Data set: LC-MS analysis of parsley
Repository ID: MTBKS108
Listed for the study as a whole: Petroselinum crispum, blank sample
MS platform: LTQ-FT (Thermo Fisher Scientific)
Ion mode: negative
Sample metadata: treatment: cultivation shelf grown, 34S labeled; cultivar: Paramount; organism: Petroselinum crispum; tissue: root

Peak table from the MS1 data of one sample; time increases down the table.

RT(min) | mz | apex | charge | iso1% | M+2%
51.78 | 543.172 | 3.3e5 | 1 | 22 | 3
51.78 | 717.203 | 2.1e5 | 1 | 30 | 6
51.78 | 651.156 | 1.8e5 | 1 | 27 | 5
51.78 | 605.151 | 9.6e4 | 1 | 33 | 5
51.89 | 873.298 | 1.1e5 | 1 | 37 | 8
51.89 | 599.051 | 8.1e4 | 1 | 26 | 5
51.97 | 579.229 | 3.2e5 | 1 | 25 | 4
52.00 | 685.213 | 8.4e4 | 1 | 35 | 9
52.08 | 719.218 | 5.1e5 | 1 | 32 | 7
52.12 | 557.130 | 8.4e4 | 1 | 29 | -
52.16 | 693.166 | 4.1e5 | 1 | 29 | 6
52.19 | 539.088 | 7.9e4 | - | - | -
52.27 | 875.313 | 2.5e5 | 1 | 36 | 9
52.27 | 725.244 | 9.9e4 | 1 | 39 | 9
52.30 | 413.145 | 7.9e4 | 1 | 20 | -
52.43 | 791.204 | 1.0e5 | 1 | 32 | 9
52.63 | 715.187 | 9.2e4 | 1 | 32 | -
52.71 | 725.244 | 1.7e5 | 1 | 33 | 8
52.79 | 695.234 | 1.4e5 | 1 | 35 | 7
53.15 | 695.234 | 1.3e5 | 1 | 35 | 7
53.23 | 583.166 | 2.4e5 | 1 | 25 | -
53.31 | 837.261 | 1.3e5 | 1 | 46 | 12
53.35 | 742.265 | 4.1e5 | 1 | 29 | 6
53.47 | 873.298 | 7.7e4 | 1 | 38 | 6
53.86 | 1163.547 | 2.3e6 | 1 | 58 | 20
53.86 | 1120.555 | 1.5e5 | 1 | 24 | 5
53.90 | 1117.541 | 4.3e6 | 1 | 70 | 18
53.90 | 1118.045 | 1.8e6 | 2 | 164 | -
54.01 | 805.220 | 1.1e5 | 1 | 48 | 10
54.13 | 743.219 | 1.2e5 | 1 | 40 | 7
54.58 | 579.119 | 7.9e4 | 1 | 24 | 4
54.87 | 667.203 | 9.8e4 | 1 | 31 | -
54.87 | 873.298 | 8.9e4 | 1 | 38 | 8
54.95 | 566.234 | 3.0e5 | 1 | 25 | 3
55.16 | 742.265 | 2.0e5 | 1 | 32 | 6
55.28 | 745.234 | 2.2e5 | 1 | 36 | 7
55.62 | 919.302 | 1.3e5 | 1 | 52 | 11
56.08 | 800.282 | 1.1e5 | 1 | 34 | 7
56.16 | 1087.534 | 3.4e5 | 1 | 59 | 19
56.16 | 1133.538 | 2.2e5 | 1 | 53 | 18
